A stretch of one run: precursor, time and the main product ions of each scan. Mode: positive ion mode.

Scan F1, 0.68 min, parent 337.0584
158.9846   5, 168.9685   5, 186.9791   7, 204.9901   53, 223.0005   36,
229.9576   3, 240.9660   7, 243.0054   11, 255.0047   4, 261.0164   4,
273.0161   100, 274.0190   6, 291.0266   17, 296.0319   43

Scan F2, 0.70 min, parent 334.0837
158.9736   13, 176.9842   7, 252.0308   7, 270.0417   84, 271.0446   6,
288.0521   100, 289.0555   6, 293.0575   67, 294.0619   5, 311.0678   19,
334.0845   4

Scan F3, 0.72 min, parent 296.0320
70.0286   4, 71.0854   4, 81.0696   5, 86.0962   4, 93.0697   4,
95.0853   5, 99.0803   4, 109.1010   3, 111.9842   3, 113.9636   6,
115.9791   4, 158.9848   8, 168.9683   6, 174.0213   3, 186.9796   11,
200.9960   6, 203.1062   3, 204.9902   81, 210.0210   5, 217.0861   3,
223.0006   62, 228.0067   3, 228.0313   10, 241.0847   5, 243.0057   11,
259.0959   7, 261.0157   6, 273.0162   100, 274.0189   5, 277.1064   3,
277.2155   7, 291.0267   17, 296.0319   15

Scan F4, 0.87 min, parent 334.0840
158.9735   15, 176.9842   7, 252.0302   8, 270.0415   87, 271.0443   6,
288.0521   100, 289.0551   9, 293.0575   78, 294.0608   8, 311.0679   20,
334.0841   6

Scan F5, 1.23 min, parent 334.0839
158.9735   11, 176.9839   8, 252.0305   8, 270.0415   83, 271.0440   6,
288.0520   100, 289.0548   7, 293.0574   97, 294.0605   8, 311.0678   27,
334.0840   6

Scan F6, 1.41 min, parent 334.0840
158.9735   14, 176.9841   7, 252.0310   9, 270.0416   84, 271.0435   6,
288.0521   100, 289.0548   8, 293.0574   70, 294.0602   6, 311.0681   18,
334.0837   4

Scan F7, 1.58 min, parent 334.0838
158.9734   14, 176.9838   6, 252.0305   8, 270.0414   81, 271.0451   6,
287.0338   6, 288.0519   100, 289.0550   8, 293.0574   80, 294.0599   6,
299.0341   6, 311.0679   21, 334.0837   5

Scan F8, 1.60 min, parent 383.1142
90.9764   14, 130.0650   10, 222.9845   7, 251.0600   6, 259.0192   14,
289.0316   100, 290.0335   9, 291.0289   11, 301.0298   89, 302.0349   34,
303.0274   14, 319.0599   28, 337.0705   56, 363.3391   7

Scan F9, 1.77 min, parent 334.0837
130.0648   3, 158.9734   13, 176.9840   6, 252.0301   8, 257.0235   6,
270.0415   87, 271.0448   6, 283.0113   3, 287.0340   16, 288.0520   100,
289.0547   7, 293.0574   98, 294.0603   8, 299.0341   16, 311.0679   27,
334.0839   6

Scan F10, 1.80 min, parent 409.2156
74.0962   26, 151.0721   100, 165.0877   33, 183.0979   7, 195.0983   37,
197.1139   8, 227.1240   21, 345.0045   9, 363.0160   7, 368.0217   4

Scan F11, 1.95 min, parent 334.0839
158.9735   14, 176.9839   8, 252.0306   7, 270.0415   82, 271.0445   6,
288.0520   100, 289.0551   7, 293.0574   62, 294.0603   5, 311.0679   17,
334.0836   4

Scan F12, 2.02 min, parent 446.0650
55.9346   21, 71.9294   5, 72.0985   4, 72.9370   16, 81.0335   5,
90.9475   8, 95.0868   4, 121.0281   100, 141.0795   4, 158.9722   6,
166.9789   16, 170.9731   5, 184.9892   10, 192.9944   5, 225.0208   5,
238.9975   5, 289.9955   4, 322.8678   5

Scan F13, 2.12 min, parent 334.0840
121.0280   4, 158.9734   13, 176.9841   7, 252.0306   7, 270.0416   82,
271.0448   6, 288.0520   100, 289.0551   8, 293.0575   73, 294.0600   6,
311.0679   18, 334.0841   5

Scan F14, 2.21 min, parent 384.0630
72.9371   11, 194.9729   14, 204.9949   11, 208.9893   15, 212.9829   9,
217.9895   8, 223.0047   86, 224.0075   7, 224.9841   8, 226.9998   11,
232.0047   16, 234.0203   22, 236.9835   10, 241.0148   39, 246.0205   77,
247.9995   10, 249.0204   8, 251.0003   15, 252.0312   10, 259.9998   10,
262.0150   15, 264.0309   62, 274.0154   41, 277.0153   10, 278.0105   11,
282.0415   11, 290.0100   9, 292.0259   100, 293.0285   8, 302.0100   60,
315.0421   15, 320.0204   83, 334.0011   12, 338.0312   23, 343.0364   43,
361.0475   11

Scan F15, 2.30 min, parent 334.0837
121.0280   4, 158.9734   13, 176.9840   8, 252.0306   7, 270.0414   88,
271.0441   5, 288.0519   100, 289.0547   7, 293.0573   86, 294.0609   8,
311.0678   23, 334.0834   8

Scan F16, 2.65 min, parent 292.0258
70.9577   6, 72.9369   3, 130.0648   6, 142.9786   6, 160.9891   4,
168.9941   10, 250.9981   5, 257.0801   11, 269.0099   100, 270.0128   8,
287.0204   36, 292.0257   12

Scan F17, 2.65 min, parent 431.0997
201.0427   5, 209.0478   4, 235.0264   8, 253.0376   100, 254.0410   7,
271.0481   75, 272.0519   5, 276.0534   7, 431.0996   22

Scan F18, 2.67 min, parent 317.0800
102.0911   15, 123.1164   5, 209.0480   3, 235.0263   8, 253.0376   100,
254.0413   7, 271.0482   75, 272.0513   5, 275.0518   91, 276.0546   33,
277.0566   3, 317.0808   5

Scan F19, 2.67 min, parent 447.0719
70.9577   4, 142.9786   5, 168.9941   8, 197.0803   3, 199.0047   4,
250.9986   6, 269.0099   100, 270.0129   7, 287.0203   30, 292.0257   7,
377.0669   17, 447.0722   64

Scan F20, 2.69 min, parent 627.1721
235.0272   7, 253.0377   100, 254.0412   5, 271.0482   73, 272.0521   4,
276.0531   8, 431.1006   71, 432.0984   6

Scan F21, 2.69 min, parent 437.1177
136.0614   4, 137.0593   12, 187.0702   4, 197.0803   7, 199.0342   4,
231.0615   10, 241.0441   67, 242.0476   5, 253.0376   10, 259.0550   100,
260.0590   8, 271.0477   8, 277.0653   13, 299.0691   4, 300.1020   9,
301.0651   9, 319.0766   4, 419.2014   3, 437.1168   19

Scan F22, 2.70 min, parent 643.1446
134.0726   8, 207.9813   3, 253.0379   4, 268.0021   11, 269.0100   100,
270.0128   3, 286.0130   4, 287.0199   28, 292.0273   4, 377.0660   17,
387.0482   3, 446.0663   15, 447.0710   70, 448.0766   4

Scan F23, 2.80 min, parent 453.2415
151.0722   93, 163.0722   20, 165.0878   97, 166.0923   3, 195.0984   100,
196.1019   4, 197.1138   7, 227.1245   21, 271.1512   4

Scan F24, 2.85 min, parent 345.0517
153.0879   8, 165.0879   6, 190.0309   16, 191.0340   3, 195.0985   7,
196.9887   4, 220.9890   7, 222.9680   14, 238.9993   4, 240.9786   5,
244.9883   5, 250.0152   4, 262.9995   63, 264.0018   5, 281.0098   100,
282.0130   8, 286.0148   4, 299.0198   8, 304.0256   15, 322.0364   8

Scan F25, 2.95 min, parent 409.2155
86.0961   4, 151.0722   28, 153.0878   17, 165.0878   74, 181.0828   3,
183.0984   18, 195.0984   100, 196.1020   5, 227.1245   19, 233.0800   4,
277.0696   4, 409.2185   5

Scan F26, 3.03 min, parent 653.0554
189.0907   27, 217.0851   17, 231.0644   21, 243.0643   14, 259.0593   18,
276.0067   23, 277.0135   32, 289.0146   90, 291.0525   19, 295.0261   19,
302.9939   32, 305.0092   100, 306.0136   16, 307.0237   40, 314.9948   20,
323.0198   43, 328.0258   9, 330.9889   84, 334.9837   14, 348.9991   54,
367.0100   19, 461.0652   17, 475.0814   21, 477.0964   17, 488.0582   36,
501.0639   9, 503.0788   68, 505.0575   19, 514.0363   29, 521.0877   20,
529.0598   28, 547.0651   59, 573.0451   16, 591.0532   15, 609.0667   17,
653.0568   69

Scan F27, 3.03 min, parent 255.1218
81.0696   5, 95.0488   11, 97.0646   31, 99.0437   4, 109.0645   5,
123.0437   100, 124.0471   4, 127.0750   8, 131.0851   4, 141.0542   14,
142.0495   8, 145.1007   7, 149.0957   5, 150.1272   4, 151.0736   4,
159.0798   9, 163.1113   7, 164.1060   4, 173.0956   25, 177.0904   11,
180.1015   7, 182.1172   6, 191.1061   89, 192.1112   5, 198.0630   7,
198.1120   24, 201.0905   17, 209.1133   23, 209.1310   5, 210.1118   52,
219.1009   74, 220.1045   6, 227.1384   14, 236.0628   4, 237.1113   50,
238.1064   16

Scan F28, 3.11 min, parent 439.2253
139.0722   6, 151.0722   61, 153.0879   26, 163.0722   64, 165.0878   88,
177.0878   15, 181.0827   14, 183.0983   12, 193.0825   3, 195.0984   100,
196.1017   4, 207.0983   13, 209.1136   5, 213.1085   5, 225.1088   34,
227.1245   15, 239.1245   19, 253.1395   5, 257.1345   4, 345.1629   12,
357.1627   3, 389.1902   3

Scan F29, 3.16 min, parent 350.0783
211.9634   19, 225.0201   3, 225.9791   11, 229.9740   6, 240.0312   3,
243.9894   8, 247.9844   4, 250.0151   9, 268.0258   100, 269.0298   7,
286.0363   55, 287.0401   4, 291.0418   6, 304.0465   9, 309.0521   50,
310.0571   4, 327.0627   14, 350.0784   8

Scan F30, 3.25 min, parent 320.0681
158.9734   7, 206.0417   4, 238.0144   7, 256.0258   68, 257.0284   4,
274.0364   71, 275.0392   5, 279.0416   100, 280.0444   8, 297.0521   21,
320.0683   7

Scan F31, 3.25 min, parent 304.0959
113.0594   10, 219.0644   7, 222.0421   3, 240.0531   15, 243.0644   6,
245.0440   4, 258.0641   100, 259.0667   6, 260.0894   4, 261.0743   4,
276.0744   25, 281.0799   9, 287.0540   7

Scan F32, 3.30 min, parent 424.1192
86.0961   3, 123.0547   7, 251.0900   4, 258.0635   9, 259.0217   5,
301.0309   25, 311.1205   3, 314.0289   3, 348.0876   3, 362.1034   4,
387.2130   6, 405.1578   100

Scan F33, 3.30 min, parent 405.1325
215.0574   3, 222.0417   4, 240.0534   15, 258.0641   100, 259.0673   6,
276.0746   25, 281.0802   8, 310.0856   4, 348.0883   14, 349.0960   27,
362.1040   20, 363.1122   16

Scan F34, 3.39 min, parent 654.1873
336.0022   3, 336.0397   4, 345.0154   6, 360.0388   7, 376.0537   4,
377.0412   10, 378.0494   95, 379.0525   10, 418.1023   3, 420.0964   100,
421.0996   12

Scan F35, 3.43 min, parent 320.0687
158.9735   10, 163.0722   8, 176.9840   6, 238.0145   8, 243.0644   6,
256.0259   82, 257.0276   6, 261.0747   5, 274.0366   86, 275.0390   6,
279.0417   100, 280.0445   8, 297.0522   24, 301.0334   49, 301.0844   3,
302.0368   16, 320.0682   16

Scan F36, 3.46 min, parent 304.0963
69.0333   3, 113.0593   95, 151.0385   11, 165.0879   3, 203.0694   8,
215.0729   3, 217.0851   12, 218.0886   3, 222.0412   3, 229.0487   17,
229.0714   5, 231.0645   65, 232.0678   21, 233.0789   4, 235.0595   5,
240.0526   13, 243.0654   7, 257.0433   19, 257.0669   9, 258.0648   100,
259.0622   10, 261.0748   39, 262.0784   5, 263.0700   3, 271.0818   5,
272.0895   11, 273.0948   3, 275.0543   8, 276.0755   24, 281.0799   17,
287.0540   18

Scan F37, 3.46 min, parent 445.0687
74.0234   4, 122.0710   4, 184.0963   6, 217.0855   3, 296.0543   25,
298.0730   12, 310.0701   100, 311.0753   18, 327.0186   4, 342.0612   99,
343.0646   11, 344.0575   37, 345.0614   4, 345.1047   4, 353.0757   67,
354.0789   9, 399.0806   60, 400.0842   8, 427.0563   5, 430.0448   4,
445.0674   15

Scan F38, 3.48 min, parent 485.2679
151.0722   9, 165.0878   55, 195.0984   100, 196.1020   5, 227.1244   24,
239.1241   3, 243.0645   17

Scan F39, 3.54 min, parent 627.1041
69.9531   5, 175.0748   3, 189.0899   4, 215.0691   7, 217.0853   47,
218.0890   4, 219.0645   15, 231.0648   13, 233.0803   10, 235.0957   10,
243.0644   20, 257.0438   6, 259.0585   4, 261.0750   100, 262.0781   9,
263.0549   5, 277.0692   4, 287.0540   13, 289.0146   6, 303.0484   37,
304.0502   5, 305.0646   15, 333.0045   4, 347.0619   3, 351.0141   4,
487.0809   4, 502.1162   3, 505.0905   3, 523.1013   4, 531.0726   7,
549.0831   13, 567.0906   3, 591.0526   5, 593.0705   5, 611.0823   3

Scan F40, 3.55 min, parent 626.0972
213.1266   9, 215.0703   8, 217.0851   46, 219.0647   20, 231.0646   25,
235.0959   9, 243.0643   26, 257.0774   22, 258.0821   18, 259.0588   12,
259.0833   10, 261.0751   100, 263.0544   9, 283.0567   10, 285.0658   8,
287.0539   48, 301.0678   40, 302.0706   39, 303.0440   42, 303.0741   27,
303.1318   9, 304.1258   8, 305.0644   20, 345.0570   36, 346.0601   39,
347.0630   38, 348.0645   8, 501.1142   27, 502.1147   11, 519.1213   11,
520.1239   8, 527.0931   9, 545.1037   18, 546.1082   8, 549.0840   9,
571.0847   15

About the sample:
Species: Alternaria
Mass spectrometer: Q Exactive
Study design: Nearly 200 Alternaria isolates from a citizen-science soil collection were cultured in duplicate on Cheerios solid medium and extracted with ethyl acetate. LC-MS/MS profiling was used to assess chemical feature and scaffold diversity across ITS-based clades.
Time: 3 weeks
Method: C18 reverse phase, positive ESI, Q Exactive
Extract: ethyl acetate
Material: fungal culture extract
Dataset: Chemical and Genetic Fungal Diversity
Accession: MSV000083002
